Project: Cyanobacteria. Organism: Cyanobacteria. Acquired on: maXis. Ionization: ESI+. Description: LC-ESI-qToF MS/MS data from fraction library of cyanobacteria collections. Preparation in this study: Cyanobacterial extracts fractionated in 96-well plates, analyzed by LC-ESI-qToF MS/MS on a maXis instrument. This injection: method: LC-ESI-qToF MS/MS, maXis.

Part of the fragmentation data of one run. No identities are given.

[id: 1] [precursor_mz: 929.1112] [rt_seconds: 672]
(135.0036 | 285)
(147.0638 | 236)
(158.9648 | 236)
(226.9510 | 999)
(281.1037 | 302)
(341.0155 | 258)
(341.2433 | 362)
(352.9631 | 302)
(355.0674 | 389)
(362.9259 | 242)
(373.1112 | 313)
(376.9923 | 291)
(398.4290 | 242)
(401.9363 | 247)
(430.9130 | 362)
(441.2990 | 258)
(469.9141 | 252)
(476.9662 | 274)
(488.8263 | 296)
(494.5498 | 357)
(508.5690 | 242)
(591.3434 | 274)
(660.2850 | 230)
(760.8271 | 242)
(790.9570 | 258)
(791.5336 | 280)
(838.8608 | 242)
(926.5974 | 384)
$$$$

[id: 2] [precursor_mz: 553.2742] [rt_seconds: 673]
(441.0804 | 51)
(442.0778 | 22)
(497.1250 | 999)
(498.1288 | 335)
(499.1279 | 33)
(550.4571 | 34)
(551.1826 | 175)
(551.4489 | 23)
$$$$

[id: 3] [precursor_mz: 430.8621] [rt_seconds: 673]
(90.9501 | 65)
(133.0482 | 57)
(148.9724 | 45)
(153.0089 | 43)
(158.9142 | 206)
(165.0462 | 65)
(177.0571 | 46)
(184.8336 | 51)
(226.8811 | 999)
(227.8869 | 61)
(264.9755 | 61)
(267.8986 | 49)
(293.0697 | 50)
(309.0984 | 44)
(349.0677 | 51)
(355.0787 | 61)
(362.8163 | 91)
(364.9894 | 44)
(374.1507 | 45)
(415.1185 | 52)
(429.0297 | 112)
(429.1841 | 228)
$$$$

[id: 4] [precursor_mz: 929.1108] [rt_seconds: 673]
(148.0241 | 325)
(158.9129 | 283)
(208.9729 | 271)
(224.9675 | 277)
(226.8798 | 999)
(252.8006 | 277)
(256.8887 | 325)
(267.9182 | 301)
(280.9566 | 271)
(296.8830 | 283)
(333.8427 | 295)
(354.9565 | 794)
(356.9431 | 283)
(362.8148 | 433)
(396.0941 | 289)
(399.1334 | 295)
(438.3712 | 271)
(445.0875 | 283)
(484.9406 | 271)
(493.3813 | 319)
(495.0047 | 277)
(498.7483 | 373)
(538.0753 | 277)
(563.0524 | 289)
(588.3887 | 313)
(760.6243 | 319)
(894.7087 | 283)
(925.3389 | 445)
$$$$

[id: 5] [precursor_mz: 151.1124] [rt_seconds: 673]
(106.0402 | 47)
(108.0474 | 47)
(117.0295 | 66)
(120.0432 | 91)
(122.0291 | 69)
(134.0540 | 192)
(134.9389 | 50)
(135.0623 | 999)
(136.0277 | 40)
(136.0641 | 119)
(137.0840 | 38)
$$$$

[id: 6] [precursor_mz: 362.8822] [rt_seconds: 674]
(85.9170 | 57)
(90.9252 | 135)
(98.0064 | 75)
(128.9890 | 51)
(129.9081 | 51)
(153.1079 | 40)
(158.8655 | 660)
(158.8950 | 59)
(179.0237 | 42)
(207.7812 | 40)
(226.8131 | 999)
(227.8156 | 43)
(228.8130 | 56)
(266.3123 | 49)
(270.7429 | 41)
(286.1383 | 56)
(290.9647 | 47)
(291.8069 | 50)
(294.8326 | 41)
(359.9508 | 44)
(360.1362 | 57)
(360.9224 | 130)
(360.9857 | 84)
(361.0102 | 33)
(361.0505 | 40)
$$$$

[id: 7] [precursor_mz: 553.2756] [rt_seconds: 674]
(58.8956 | 87)
(141.9766 | 68)
(158.8699 | 80)
(186.7722 | 64)
(198.0303 | 90)
(226.8131 | 118)
(242.9713 | 62)
(254.1346 | 73)
(274.0988 | 62)
(282.1411 | 64)
(298.1555 | 62)
(348.9994 | 71)
(418.6707 | 62)
(464.2313 | 93)
(464.8547 | 62)
(481.9745 | 67)
(483.0129 | 74)
(485.0701 | 70)
(485.9907 | 71)
(486.8376 | 65)
(496.9732 | 377)
(550.2101 | 71)
(550.2473 | 67)
(550.2922 | 173)
(550.5182 | 62)
(550.8590 | 77)
(551.0170 | 999)
(551.4968 | 124)
$$$$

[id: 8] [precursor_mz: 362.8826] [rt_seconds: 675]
(129.9480 | 72)
(149.9826 | 65)
(157.9470 | 62)
(158.9159 | 588)
(182.8368 | 44)
(226.8832 | 999)
(227.8864 | 79)
(294.8584 | 58)
(296.1205 | 49)
(297.0835 | 54)
(304.1698 | 77)
(361.0320 | 133)
(361.0709 | 106)
(361.1015 | 49)
(361.1300 | 73)
(361.1620 | 43)
$$$$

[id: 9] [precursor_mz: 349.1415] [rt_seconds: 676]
(196.7827 | 261)
(218.1302 | 333)
(270.7476 | 311)
(305.1214 | 297)
(307.1616 | 347)
(331.1664 | 318)
(347.0226 | 536)
(347.0533 | 999)
$$$$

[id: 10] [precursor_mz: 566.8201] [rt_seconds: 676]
(90.9476 | 120)
(122.0533 | 134)
(156.9383 | 131)
(158.9166 | 885)
(171.0129 | 114)
(226.8817 | 999)
(279.0779 | 143)
(294.8499 | 216)
(295.8623 | 117)
(321.8724 | 155)
(327.2208 | 131)
(362.8151 | 871)
(363.8250 | 137)
(380.1851 | 120)
(413.1584 | 164)
(430.7820 | 724)
(431.7868 | 126)
(458.7867 | 114)
(498.7554 | 225)
(499.0621 | 196)
(517.2547 | 114)
(522.4156 | 137)
(529.6556 | 131)
(536.4028 | 166)
(563.1450 | 114)
(563.4272 | 140)
(565.1593 | 143)
(565.2034 | 190)
$$$$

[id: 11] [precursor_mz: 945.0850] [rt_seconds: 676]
(158.9189 | 481)
(174.9487 | 368)
(198.9238 | 375)
(200.8907 | 287)
(226.8795 | 999)
(245.0167 | 275)
(265.8805 | 805)
(270.8917 | 300)
(286.9846 | 275)
(333.8372 | 319)
(336.8218 | 300)
(363.8080 | 275)
(431.7909 | 275)
(457.7261 | 306)
(472.7732 | 300)
(506.9387 | 381)
(509.4189 | 281)
(522.4265 | 468)
(566.7160 | 350)
(572.7764 | 281)
(632.9841 | 281)
(634.7124 | 300)
(676.6558 | 281)
(706.5867 | 306)
(880.6594 | 281)
(942.0950 | 281)
(942.3650 | 319)
(943.2558 | 294)
$$$$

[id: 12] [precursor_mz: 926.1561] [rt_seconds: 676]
(158.9138 | 171)
(199.1063 | 126)
(222.9963 | 306)
(226.8821 | 390)
(265.8792 | 264)
(266.9162 | 184)
(268.8940 | 171)
(280.9658 | 459)
(285.9238 | 168)
(298.9695 | 272)
(341.9052 | 162)
(354.9602 | 999)
(355.9605 | 403)
(356.9643 | 295)
(358.9202 | 317)
(362.8108 | 131)
(370.9878 | 897)
(371.9827 | 377)
(372.9904 | 432)
(414.9095 | 151)
(428.9545 | 334)
(430.9562 | 208)
(444.9821 | 259)
(445.9803 | 326)
(446.9805 | 175)
(502.9438 | 137)
(922.7233 | 151)
(923.2805 | 140)
$$$$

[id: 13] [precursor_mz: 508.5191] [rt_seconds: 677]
(144.8815 | 234)
(172.1160 | 225)
(173.0808 | 243)
(178.1336 | 266)
(197.1280 | 202)
(232.1416 | 257)
(242.2836 | 192)
(250.9843 | 197)
(255.2874 | 188)
(257.3073 | 243)
(259.1237 | 188)
(283.1513 | 197)
(289.1334 | 225)
(332.1855 | 229)
(336.9323 | 192)
(359.2143 | 192)
(374.6875 | 206)
(377.7408 | 215)
(391.2069 | 192)
(401.1453 | 188)
(437.2356 | 440)
(441.2910 | 335)
(467.3735 | 192)
(469.3289 | 999)
(470.3425 | 316)
(471.1198 | 192)
(471.4006 | 275)
(505.5316 | 202)
$$$$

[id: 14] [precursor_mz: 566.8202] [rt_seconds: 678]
(90.9786 | 136)
(98.9830 | 127)
(100.1130 | 127)
(156.9865 | 133)
(158.9644 | 860)
(226.9505 | 999)
(227.9581 | 226)
(295.9409 | 190)
(353.2271 | 133)
(362.9260 | 782)
(407.2991 | 127)
(430.9143 | 462)
(430.9914 | 133)
(465.5253 | 160)
(477.1519 | 142)
(497.2431 | 133)
(506.5479 | 157)
(511.5814 | 148)
(522.5610 | 136)
(529.7999 | 133)
(530.3360 | 133)
(536.5764 | 148)
(553.4380 | 130)
(563.3734 | 142)
(563.8215 | 154)
(564.3011 | 127)
(564.6105 | 220)
(564.8544 | 172)
$$$$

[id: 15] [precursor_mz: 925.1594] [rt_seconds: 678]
(149.0471 | 143)
(158.9626 | 171)
(207.0318 | 171)
(226.9488 | 537)
(267.0005 | 164)
(281.0528 | 384)
(282.0511 | 265)
(286.0095 | 215)
(299.0624 | 208)
(341.0165 | 158)
(355.0693 | 999)
(356.0709 | 298)
(359.0255 | 239)
(362.9299 | 166)
(371.0996 | 441)
(372.0992 | 280)
(373.0966 | 184)
(374.0823 | 202)
(430.0927 | 161)
(430.9097 | 265)
(431.0877 | 189)
(445.1241 | 451)
(492.8240 | 150)
(519.1397 | 171)
(719.8578 | 236)
(859.5350 | 176)
(890.2252 | 236)
(922.0096 | 350)
$$$$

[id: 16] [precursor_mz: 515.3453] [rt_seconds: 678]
(129.9856 | 98)
(175.0184 | 125)
(176.1549 | 101)
(193.1194 | 771)
(194.1241 | 161)
(195.1268 | 101)
(226.9522 | 277)
(237.1096 | 999)
(243.9424 | 185)
(274.8081 | 121)
(279.2067 | 123)
(283.1780 | 105)
(309.9128 | 103)
(311.9376 | 165)
(312.0430 | 98)
(325.8215 | 98)
(379.9181 | 101)
(381.2920 | 185)
(447.9069 | 141)
(478.7746 | 116)
(485.2849 | 123)
(485.7936 | 101)
(495.3941 | 101)
(512.3196 | 206)
(512.8403 | 110)
(513.2430 | 145)
(513.2717 | 161)
(513.3098 | 335)
$$$$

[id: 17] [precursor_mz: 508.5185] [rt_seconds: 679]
(109.0267 | 257)
(129.9856 | 240)
(142.0638 | 306)
(180.9843 | 240)
(184.9008 | 224)
(187.0635 | 224)
(197.1155 | 246)
(199.1674 | 284)
(223.1073 | 317)
(226.9540 | 278)
(245.0701 | 246)
(286.3516 | 273)
(307.0954 | 240)
(310.3579 | 267)
(315.2680 | 409)
(326.8209 | 235)
(350.9342 | 311)
(436.7054 | 267)
(439.2585 | 322)
(441.2910 | 475)
(469.1821 | 273)
(469.3284 | 999)
(470.3279 | 229)
(471.3443 | 273)
(476.7997 | 306)
(499.5666 | 251)
(505.1780 | 251)
(505.3390 | 475)
$$$$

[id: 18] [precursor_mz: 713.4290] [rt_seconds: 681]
(131.0835 | 167)
(158.9658 | 286)
(172.0320 | 172)
(197.9750 | 163)
(198.0758 | 172)
(215.0683 | 238)
(226.9492 | 506)
(227.9724 | 163)
(229.0825 | 203)
(260.0882 | 172)
(271.0778 | 185)
(272.1153 | 167)
(307.9427 | 172)
(324.8981 | 189)
(362.9326 | 286)
(372.9587 | 203)
(378.9242 | 238)
(456.4356 | 185)
(506.2329 | 198)
(567.8887 | 198)
(629.3665 | 181)
(644.3730 | 233)
(709.5217 | 189)
(710.5039 | 176)
(710.5916 | 233)
(711.2485 | 216)
(711.4194 | 999)
(711.6723 | 207)
$$$$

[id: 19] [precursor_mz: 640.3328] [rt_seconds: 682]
(108.0827 | 302)
(122.0943 | 316)
(158.9655 | 999)
(199.0995 | 309)
(226.9547 | 776)
(231.0960 | 302)
(233.1062 | 288)
(252.8566 | 295)
(255.2326 | 338)
(295.2010 | 352)
(300.9976 | 367)
(308.9353 | 288)
(311.2991 | 374)
(364.9276 | 395)
(408.9504 | 381)
(484.3196 | 338)
(487.2146 | 388)
(514.4467 | 331)
(524.5255 | 323)
(529.0337 | 345)
(553.2973 | 640)
(558.2739 | 359)
(569.3188 | 676)
(572.4792 | 367)
(589.4935 | 367)
(591.2918 | 302)
(617.9075 | 331)
(637.3498 | 582)
$$$$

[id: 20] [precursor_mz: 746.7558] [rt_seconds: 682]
(132.9884 | 107)
(158.9571 | 138)
(175.9512 | 101)
(184.8922 | 94)
(211.1029 | 105)
(226.9524 | 193)
(243.9415 | 96)
(246.1205 | 116)
(266.9726 | 125)
(294.9959 | 92)
(362.9306 | 118)
(367.2160 | 94)
(430.9018 | 164)
(451.2040 | 96)
(541.8170 | 99)
(610.9161 | 99)
(612.9443 | 136)
(640.5292 | 120)
(683.4081 | 156)
(695.3303 | 101)
(709.3783 | 999)
(710.3822 | 320)
(711.3741 | 180)
(711.7997 | 99)
(742.8307 | 107)
(743.4259 | 140)
(744.5023 | 103)
(744.8260 | 234)
$$$$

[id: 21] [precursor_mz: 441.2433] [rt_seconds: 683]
(158.9619 | 26)
(167.0643 | 29)
(197.9720 | 29)
(199.0740 | 29)
(206.1985 | 30)
(213.1345 | 32)
(214.2528 | 27)
(232.0922 | 30)
(232.1255 | 31)
(254.1437 | 29)
(278.3219 | 31)
(300.9662 | 29)
(311.0899 | 27)
(315.1041 | 25)
(323.2048 | 30)
(327.3488 | 38)
(379.0129 | 25)
(399.2288 | 36)
(437.2372 | 47)
(438.2448 | 150)
(438.4106 | 25)
(438.5025 | 999)
(439.2356 | 51)
(439.3392 | 42)
(439.5050 | 600)
$$$$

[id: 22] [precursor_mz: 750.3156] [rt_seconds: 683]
(134.9993 | 50)
(139.8165 | 49)
(158.9645 | 51)
(167.0103 | 48)
(226.9477 | 174)
(259.1804 | 49)
(301.1450 | 46)
(313.0657 | 46)
(313.8938 | 52)
(417.2377 | 59)
(511.3633 | 46)
(599.2888 | 50)
(613.3307 | 46)
(683.4324 | 73)
(684.4437 | 49)
(687.3393 | 46)
(693.3544 | 60)
(694.3381 | 60)
(701.6675 | 55)
(709.3768 | 999)
(710.3805 | 717)
(711.2819 | 46)
(711.3798 | 411)
(712.3789 | 266)
(713.3775 | 64)
(746.8369 | 292)
(747.6213 | 71)
(747.8465 | 200)
$$$$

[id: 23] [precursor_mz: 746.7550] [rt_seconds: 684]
(158.9634 | 85)
(201.0726 | 84)
(226.9504 | 203)
(227.9532 | 85)
(239.1178 | 80)
(242.9180 | 77)
(292.8597 | 91)
(293.1629 | 82)
(399.1572 | 93)
(403.1831 | 80)
(404.0387 | 78)
(426.2617 | 80)
(434.1250 | 89)
(442.8680 | 89)
(469.3571 | 78)
(566.8120 | 78)
(609.8043 | 94)
(610.9154 | 78)
(640.5688 | 96)
(653.3109 | 126)
(669.5596 | 78)
(699.4814 | 84)
(709.3110 | 87)
(709.3759 | 999)
(710.3847 | 461)
(711.3839 | 134)
(744.4787 | 107)
(744.8206 | 135)
$$$$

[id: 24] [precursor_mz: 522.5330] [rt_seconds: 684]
(177.0509 | 284)
(226.9500 | 607)
(270.3110 | 795)
(289.1932 | 301)
(310.1955 | 267)
(320.8566 | 363)
(321.8701 | 284)
(323.2032 | 284)
(335.8542 | 312)
(388.8486 | 460)
(452.1383 | 267)
(454.2015 | 307)
(455.3040 | 999)
(456.3187 | 432)
(458.9429 | 273)
(463.3113 | 284)
(483.3300 | 278)
(485.8025 | 273)
(490.2982 | 295)
(503.3062 | 324)
(519.3945 | 721)
(519.4957 | 500)
(519.5958 | 307)
(519.8164 | 380)
(520.3347 | 556)
(520.4861 | 437)
(520.5666 | 329)
(520.8274 | 324)
$$$$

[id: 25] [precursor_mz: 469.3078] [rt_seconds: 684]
(156.9834 | 225)
(158.9670 | 204)
(172.1180 | 272)
(184.8920 | 199)
(197.9785 | 246)
(226.9573 | 193)
(228.7511 | 261)
(252.8723 | 193)
(265.9656 | 999)
(268.9629 | 230)
(288.3342 | 193)
(289.0849 | 188)
(296.3337 | 183)
(301.0491 | 199)
(311.1356 | 251)
(314.3453 | 188)
(401.2076 | 193)
(402.2287 | 188)
(431.1819 | 199)
(466.2795 | 204)
(466.3698 | 204)
(467.2292 | 162)
(467.2719 | 230)
(467.3298 | 157)
(467.3846 | 350)
(467.5377 | 199)
$$$$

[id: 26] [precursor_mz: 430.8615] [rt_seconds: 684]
(90.9770 | 70)
(95.0877 | 44)
(135.0808 | 46)
(159.1176 | 45)
(163.1095 | 76)
(165.0916 | 298)
(166.0915 | 53)
(177.0874 | 45)
(177.1303 | 69)
(191.1100 | 89)
(192.1117 | 48)
(204.1092 | 41)
(205.1213 | 46)
(219.1398 | 91)
(226.9509 | 999)
(227.9547 | 44)
(228.0864 | 53)
(252.8723 | 48)
(261.1417 | 44)
(261.1803 | 44)
(289.2143 | 71)
(294.9410 | 68)
(303.2313 | 85)
(318.8957 | 41)
(416.2628 | 49)
(429.1651 | 60)
(429.2564 | 49)
(429.3182 | 100)
$$$$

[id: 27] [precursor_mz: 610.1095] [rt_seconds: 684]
(147.0677 | 140)
(149.0467 | 247)
(221.0844 | 253)
(222.0855 | 121)
(223.0813 | 80)
(239.0960 | 167)
(266.9989 | 256)
(267.9971 | 126)
(281.0496 | 421)
(282.0565 | 123)
(282.3174 | 93)
(285.0100 | 281)
(286.0099 | 93)
(287.0053 | 152)
(299.0584 | 235)
(300.0603 | 165)
(344.9705 | 83)
(355.0688 | 999)
(356.0692 | 376)
(357.0672 | 198)
(371.0979 | 98)
(373.0778 | 81)
(400.9845 | 172)
(401.9815 | 154)
(415.0326 | 97)
(418.9869 | 152)
(577.1263 | 165)
(578.1163 | 144)
$$$$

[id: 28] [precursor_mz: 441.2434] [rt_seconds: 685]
(141.0570 | 113)
(170.0901 | 96)
(173.0827 | 93)
(178.1383 | 89)
(186.2258 | 87)
(205.0115 | 115)
(210.9697 | 85)
(232.9784 | 83)
(271.3147 | 83)
(275.1173 | 87)
(286.3068 | 100)
(301.1355 | 98)
(323.2176 | 87)
(338.1485 | 87)
(371.1637 | 185)
(371.2386 | 83)
(372.1778 | 80)
(382.1811 | 91)
(405.2398 | 109)
(438.0816 | 83)
(438.2390 | 319)
(438.5004 | 999)
(439.2368 | 174)
(439.3362 | 132)
(439.5052 | 758)
$$$$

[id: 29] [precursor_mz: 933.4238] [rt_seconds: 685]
(158.9636 | 141)
(226.9514 | 323)
(273.0976 | 172)
(460.2206 | 361)
(461.2328 | 203)
(489.2346 | 141)
(492.2529 | 443)
(493.2502 | 226)
(505.2203 | 394)
(506.2426 | 182)
(515.2400 | 213)
(519.2355 | 336)
(520.2446 | 999)
(521.2466 | 342)
(522.2540 | 170)
(533.2545 | 182)
(548.2734 | 309)
(575.2646 | 259)
(578.2787 | 137)
(593.2708 | 242)
(606.2872 | 755)
(607.2866 | 267)
(635.2891 | 151)
(661.3225 | 145)
(829.4830 | 265)
(901.4997 | 160)
(902.5105 | 201)
(931.2159 | 182)
$$$$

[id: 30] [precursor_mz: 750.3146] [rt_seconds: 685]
(151.9772 | 38)
(207.9742 | 38)
(226.9523 | 58)
(271.0984 | 38)
(331.2202 | 33)
(347.2147 | 45)
(384.1991 | 47)
(430.9193 | 38)
(488.8540 | 33)
(494.5650 | 39)
(579.3704 | 33)
(653.3282 | 61)
(655.3083 | 40)
(677.3893 | 33)
(683.4272 | 63)
(693.3517 | 107)
(694.3635 | 62)
(695.3349 | 45)
(696.3619 | 45)
(709.3768 | 999)
(709.4874 | 63)
(710.3836 | 544)
(711.3741 | 682)
(712.3825 | 208)
(713.3742 | 65)
(746.6263 | 34)
(746.8423 | 206)
(747.8486 | 117)
$$$$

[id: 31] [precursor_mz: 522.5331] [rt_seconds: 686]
(151.1492 | 327)
(184.8913 | 345)
(226.9458 | 309)
(242.2871 | 315)
(255.2897 | 268)
(268.2983 | 268)
(270.3165 | 999)
(282.3138 | 458)
(310.3255 | 256)
(327.2015 | 303)
(385.2025 | 291)
(386.8643 | 291)
(407.4104 | 250)
(417.1609 | 369)
(455.3175 | 262)
(463.2980 | 286)
(481.5075 | 256)
(488.3661 | 303)
(503.3062 | 286)
(510.7609 | 369)
(519.2742 | 274)
(519.4420 | 303)
(519.4952 | 398)
(519.8322 | 291)
(520.3813 | 274)
(520.4494 | 256)
(520.5109 | 398)
(520.5693 | 547)
$$$$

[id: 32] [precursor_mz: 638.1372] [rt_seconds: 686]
(108.0788 | 175)
(156.0748 | 164)
(158.9649 | 458)
(200.9486 | 297)
(226.9538 | 999)
(254.0702 | 183)
(283.2632 | 332)
(297.0915 | 175)
(310.3115 | 187)
(362.9282 | 526)
(363.9326 | 206)
(430.9154 | 884)
(471.3214 | 214)
(498.9012 | 202)
(502.8890 | 183)
(521.3351 | 175)
(534.4902 | 172)
(553.2901 | 175)
(556.1505 | 168)
(569.3172 | 316)
(577.4515 | 187)
(593.2828 | 229)
(594.2721 | 168)
(605.3751 | 206)
(617.4412 | 191)
(634.1063 | 240)
(635.1080 | 412)
(636.1198 | 439)
$$$$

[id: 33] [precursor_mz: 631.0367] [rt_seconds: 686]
(90.9745 | 132)
(133.1008 | 211)
(156.9885 | 146)
(158.9628 | 445)
(184.8879 | 135)
(186.0820 | 143)
(226.8799 | 120)
(226.9504 | 302)
(256.9555 | 120)
(290.2503 | 141)
(291.2411 | 135)
(294.9450 | 173)
(333.1065 | 141)
(362.9237 | 741)
(425.1412 | 143)
(430.8393 | 152)
(430.9125 | 999)
(464.3953 | 149)
(468.9868 | 129)
(498.9056 | 220)
(543.2910 | 126)
(544.2841 | 141)
(617.4361 | 138)
(627.3401 | 146)
(627.3496 | 123)
(627.4084 | 120)
(627.4464 | 146)
(629.4601 | 313)
$$$$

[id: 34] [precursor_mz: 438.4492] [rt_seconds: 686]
(134.9995 | 555)
(174.0162 | 530)
(186.2205 | 999)
(199.0938 | 494)
(214.2460 | 506)
(232.9755 | 580)
(239.1919 | 703)
(240.2704 | 469)
(242.2899 | 506)
(253.8926 | 432)
(267.0506 | 568)
(291.1291 | 444)
(300.9665 | 456)
(309.9540 | 666)
(322.8637 | 456)
(367.1969 | 568)
(371.1687 | 370)
(434.1710 | 432)
(436.2843 | 494)
$$$$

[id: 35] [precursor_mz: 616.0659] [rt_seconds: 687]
(149.0423 | 214)
(221.0850 | 143)
(222.0858 | 149)
(223.0822 | 181)
(241.0966 | 127)
(269.0017 | 181)
(283.0473 | 211)
(285.0111 | 151)
(299.0562 | 235)
(300.0679 | 142)
(302.0635 | 134)
(303.0603 | 142)
(355.0711 | 393)
(356.0703 | 233)
(357.0685 | 652)
(358.0662 | 887)
(359.0688 | 175)
(373.0902 | 181)
(376.0844 | 145)
(401.9852 | 142)
(403.9844 | 207)
(422.9975 | 173)
(580.1318 | 132)
(612.1835 | 274)
(613.1811 | 999)
(613.3380 | 564)
(614.1769 | 546)
(614.3438 | 304)
$$$$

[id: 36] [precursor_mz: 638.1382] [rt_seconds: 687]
(134.0874 | 116)
(158.9647 | 267)
(222.1146 | 106)
(226.9510 | 873)
(227.0294 | 106)
(227.9600 | 108)
(265.9586 | 170)
(294.9294 | 101)
(315.1924 | 112)
(362.9233 | 999)
(363.9345 | 147)
(363.9771 | 124)
(413.2672 | 106)
(413.8743 | 112)
(430.9129 | 910)
(431.8926 | 103)
(483.6839 | 106)
(498.9038 | 192)
(499.8993 | 114)
(566.9017 | 110)
(569.3165 | 385)
(569.3778 | 116)
(570.3117 | 184)
(608.3549 | 124)
(634.4523 | 174)
(635.1156 | 482)
(635.4377 | 176)
(636.1081 | 358)
$$$$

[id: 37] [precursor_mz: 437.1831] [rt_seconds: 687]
(174.9492 | 600)
(207.0022 | 399)
(216.9222 | 422)
(240.2678 | 588)
(242.2886 | 855)
(245.0566 | 433)
(265.9652 | 466)
(270.9736 | 399)
(280.9174 | 500)
(289.1828 | 466)
(320.8635 | 600)
(321.8612 | 388)
(353.1656 | 522)
(369.0826 | 444)
(427.1782 | 399)
(434.1994 | 466)
(434.2880 | 444)
(435.2201 | 999)
(435.2875 | 677)
$$$$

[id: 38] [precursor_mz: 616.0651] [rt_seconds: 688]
(151.0409 | 124)
(221.0823 | 198)
(239.0968 | 109)
(266.9975 | 160)
(267.9999 | 114)
(268.9988 | 91)
(281.0523 | 167)
(283.0489 | 195)
(284.0497 | 93)
(287.0048 | 206)
(288.0114 | 102)
(299.0584 | 105)
(300.0605 | 101)
(301.0575 | 164)
(355.0669 | 269)
(356.0652 | 600)
(357.0666 | 593)
(358.0661 | 357)
(359.0628 | 147)
(402.9802 | 99)
(403.9849 | 107)
(419.0283 | 110)
(420.9907 | 198)
(612.1805 | 222)
(613.1812 | 999)
(613.3368 | 292)
(614.1779 | 761)
(614.3445 | 159)
$$$$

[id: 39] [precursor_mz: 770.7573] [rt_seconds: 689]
(90.9743 | 80)
(158.9632 | 322)
(159.9645 | 71)
(183.1667 | 68)
(226.9508 | 999)
(265.9776 | 95)
(267.1054 | 90)
(294.9341 | 80)
(318.2240 | 71)
(333.9781 | 68)
(337.1534 | 80)
(339.2432 | 70)
(362.9264 | 234)
(363.9466 | 98)
(430.9129 | 341)
(456.6813 | 73)
(498.9015 | 489)
(536.8889 | 106)
(537.9269 | 85)
(540.9777 | 71)
(547.3284 | 75)
(566.8823 | 238)
(573.4212 | 75)
(631.7990 | 71)
(634.8716 | 128)
(702.3906 | 80)
(702.8809 | 95)
(766.5340 | 111)
$$$$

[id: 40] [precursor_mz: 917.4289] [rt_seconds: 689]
(150.1279 | 272)
(216.9221 | 284)
(226.9500 | 999)
(313.0020 | 312)
(362.9293 | 392)
(403.1667 | 290)
(430.9093 | 312)
(522.6053 | 278)
(532.2416 | 255)
(558.4655 | 329)
(593.2677 | 409)
(622.8915 | 267)
(688.3511 | 329)
(703.3434 | 346)
(715.3901 | 255)
(719.8115 | 329)
(732.3851 | 329)
(760.4521 | 358)
(800.5411 | 255)
(827.4995 | 301)
(830.5081 | 414)
(883.5554 | 261)
(885.5187 | 602)
(886.5101 | 420)
(886.5329 | 329)
(886.5826 | 272)
(914.5266 | 261)
(915.7023 | 335)
$$$$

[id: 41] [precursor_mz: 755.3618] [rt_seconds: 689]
(158.9624 | 24)
(226.9494 | 46)
(234.1765 | 21)
(327.9500 | 21)
(430.9169 | 23)
(656.3233 | 28)
(683.4414 | 21)
(694.3498 | 64)
(695.3536 | 60)
(696.3534 | 55)
(707.8640 | 20)
(709.3876 | 41)
(710.3805 | 411)
(711.3771 | 999)
(711.8726 | 29)
(712.3803 | 628)
(712.5159 | 35)
(712.7861 | 24)
(713.3820 | 127)
(714.3986 | 48)
(751.4218 | 28)
(752.3910 | 26)
(752.4271 | 28)
(752.7391 | 31)
(753.4086 | 40)
(753.4843 | 29)
(753.6931 | 23)
$$$$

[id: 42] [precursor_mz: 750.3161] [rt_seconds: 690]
(693.3474 | 30)
(709.3798 | 999)
(710.3829 | 429)
(711.3802 | 461)
(712.3827 | 169)
(713.3821 | 31)
(746.8409 | 20)
(747.8481 | 20)
$$$$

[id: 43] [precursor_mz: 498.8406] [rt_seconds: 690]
(157.1356 | 59)
(158.9655 | 117)
(175.0189 | 71)
(214.1148 | 65)
(226.9521 | 999)
(240.1839 | 79)
(243.2501 | 64)
(254.2794 | 71)
(265.9686 | 85)
(289.1289 | 61)
(294.9367 | 70)
(362.9276 | 450)
(377.2252 | 65)
(428.1994 | 84)
(431.1654 | 57)
(433.2114 | 61)
(435.2164 | 59)
(442.2821 | 71)
(455.3152 | 127)
(457.2307 | 59)
(458.9473 | 67)
(463.7718 | 70)
(495.5658 | 145)
(496.2377 | 117)
(496.2847 | 62)
(496.5699 | 78)
(496.8419 | 166)
(497.2662 | 99)
$$$$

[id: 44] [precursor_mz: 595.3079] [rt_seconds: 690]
(111.0450 | 280)
(155.0694 | 286)
(184.8893 | 497)
(200.9513 | 291)
(221.0840 | 365)
(226.9523 | 999)
(241.1039 | 227)
(243.9335 | 275)
(254.2838 | 233)
(256.9553 | 249)
(268.9945 | 296)
(281.0533 | 233)
(287.9863 | 275)
(300.0452 | 259)
(313.2701 | 222)
(326.9529 | 286)
(355.0619 | 286)
(356.0689 | 291)
(362.9229 | 365)
(371.1313 | 307)
(388.8597 | 233)
(459.2500 | 259)
(498.5202 | 227)
(525.2805 | 772)
(533.2554 | 254)
(534.2552 | 233)
(547.2780 | 333)
(593.6703 | 254)
$$$$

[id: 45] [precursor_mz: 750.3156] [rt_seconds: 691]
(709.3803 | 999)
(710.3820 | 470)
(711.3787 | 576)
(712.3806 | 175)
(713.3851 | 31)
$$$$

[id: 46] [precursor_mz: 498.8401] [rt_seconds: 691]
(156.9858 | 73)
(158.9623 | 116)
(209.1179 | 53)
(226.9507 | 999)
(227.9532 | 77)
(231.0896 | 37)
(255.9289 | 36)
(277.2172 | 46)
(291.2305 | 44)
(294.9305 | 55)
(298.9807 | 46)
(315.1677 | 36)
(331.1040 | 36)
(333.1158 | 37)
(362.9265 | 102)
(365.1361 | 40)
(381.2010 | 35)
(420.2144 | 40)
(438.2520 | 43)
(455.3047 | 91)
(456.3206 | 55)
(458.9398 | 47)
(463.2758 | 35)
(495.8483 | 38)
(496.2966 | 37)
(496.5030 | 45)
(496.5484 | 52)
(497.3109 | 53)
$$$$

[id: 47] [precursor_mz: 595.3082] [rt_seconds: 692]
(158.9631 | 472)
(203.1123 | 453)
(226.9531 | 675)
(226.9965 | 610)
(253.8668 | 472)
(254.2849 | 435)
(266.2735 | 435)
(266.9982 | 472)
(268.0137 | 490)
(268.3037 | 435)
(285.3006 | 472)
(294.9361 | 629)
(296.3334 | 601)
(320.8673 | 768)
(321.8542 | 444)
(325.0697 | 425)
(347.1737 | 545)
(355.0660 | 999)
(362.9264 | 786)
(388.8683 | 472)
(464.5189 | 527)
(525.2875 | 860)
(526.2944 | 435)
(535.5941 | 518)
(547.3426 | 435)
(551.5877 | 500)
(558.5671 | 444)
(593.3590 | 518)
$$$$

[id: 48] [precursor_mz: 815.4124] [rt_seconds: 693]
(158.9650 | 286)
(200.9542 | 223)
(226.9515 | 999)
(247.1267 | 189)
(255.9292 | 213)
(265.9572 | 286)
(268.9662 | 257)
(312.2249 | 243)
(322.1987 | 267)
(362.9330 | 320)
(422.8789 | 199)
(430.9152 | 369)
(442.2988 | 194)
(447.3314 | 199)
(474.9227 | 194)
(517.2666 | 194)
(540.9200 | 247)
(583.8725 | 194)
(607.9384 | 199)
(609.8585 | 209)
(622.8129 | 194)
(702.8755 | 228)
(709.3718 | 199)
(794.5230 | 199)
(794.8708 | 194)
(809.8657 | 194)
(813.6364 | 218)
(813.7024 | 247)
$$$$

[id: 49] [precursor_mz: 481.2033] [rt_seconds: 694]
(167.0520 | 163)
(227.1174 | 167)
(227.9519 | 190)
(233.1159 | 222)
(238.1871 | 176)
(248.1422 | 185)
(256.2644 | 185)
(265.9629 | 158)
(267.1879 | 253)
(337.1513 | 158)
(343.8864 | 217)
(357.1125 | 163)
(359.1312 | 176)
(370.9370 | 226)
(419.7593 | 199)
(422.1439 | 172)
(430.9437 | 208)
(441.2980 | 999)
(441.3632 | 212)
(442.2988 | 366)
(443.2969 | 420)
(444.2696 | 185)
(446.2937 | 172)
(478.2434 | 226)
(478.2753 | 194)
(478.4926 | 181)
(479.2057 | 461)
(479.2464 | 289)
$$$$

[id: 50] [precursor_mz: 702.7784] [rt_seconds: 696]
(119.0967 | 82)
(158.9652 | 316)
(189.1600 | 75)
(200.9519 | 78)
(226.9512 | 999)
(227.9608 | 76)
(289.0998 | 105)
(291.2282 | 78)
(294.9377 | 160)
(305.0771 | 127)
(345.1605 | 517)
(346.1654 | 125)
(348.0877 | 92)
(361.1411 | 78)
(362.1620 | 76)
(362.9252 | 262)
(401.9266 | 111)
(421.2650 | 90)
(430.9132 | 532)
(431.9164 | 127)
(469.9260 | 87)
(477.2572 | 79)
(498.9052 | 151)
(499.9022 | 124)
(566.8877 | 241)
(569.3350 | 75)
(698.9921 | 116)
(699.4905 | 81)
$$$$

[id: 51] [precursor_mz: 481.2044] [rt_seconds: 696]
(122.0709 | 209)
(129.9923 | 238)
(169.0488 | 209)
(171.0028 | 218)
(173.0754 | 218)
(213.0160 | 213)
(248.2141 | 272)
(256.2578 | 175)
(257.2783 | 189)
(270.9844 | 199)
(273.7762 | 175)
(274.1089 | 175)
(310.0913 | 252)
(311.1786 | 179)
(331.1667 | 204)
(346.1893 | 204)
(347.8984 | 179)
(408.2713 | 199)
(410.2723 | 184)
(441.2968 | 999)
(441.3629 | 238)
(442.3079 | 388)
(443.3025 | 204)
(445.0205 | 179)
(478.4869 | 189)
(478.8004 | 325)
(479.2469 | 310)
(479.3699 | 199)
$$$$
